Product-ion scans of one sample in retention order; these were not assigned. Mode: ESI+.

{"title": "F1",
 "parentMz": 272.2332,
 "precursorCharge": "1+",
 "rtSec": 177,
 "productMz": [100.1122,114.0916,209.1651,227.1758],
 "ab": [0.42,0.02,0.22,1.00]}

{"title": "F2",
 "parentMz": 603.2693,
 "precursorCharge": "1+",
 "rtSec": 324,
 "productMz": [227.0595,245.0699,263.0803,415.1646],
 "ab": [0.12,0.64,0.30,1.00]}

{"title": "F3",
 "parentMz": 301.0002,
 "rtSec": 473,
 "productMz": [93.0700,95.0857,98.9443,100.0059,102.9276,119.0860,121.1011,122.8578,223.1899,283.1301,283.1590,301.0006],
 "ab": [0.06,0.07,0.04,0.04,0.04,0.07,0.05,0.05,0.05,0.07,0.06,1.00]}

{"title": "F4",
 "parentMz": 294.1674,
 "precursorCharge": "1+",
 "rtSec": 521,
 "productMz": [171.1383,236.2681,248.1623,294.1677],
 "ab": [0.52,0.01,0.11,1.00]}

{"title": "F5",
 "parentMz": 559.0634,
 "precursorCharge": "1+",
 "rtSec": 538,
 "productMz": [132.9285,176.0921,531.1459,541.0531,559.0630],
 "ab": [0.02,0.02,0.03,0.11,1.00]}

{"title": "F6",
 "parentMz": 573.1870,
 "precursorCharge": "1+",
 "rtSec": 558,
 "productMz": [244.2634,245.2681,545.1556,573.1879],
 "ab": [0.14,0.10,0.21,1.00]}

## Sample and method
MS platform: Q-Exactive
Run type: blank
Method: Q-Exactive LC-MS/MS
Dataset: DOM Scripps Pier - 02162016
Keywords: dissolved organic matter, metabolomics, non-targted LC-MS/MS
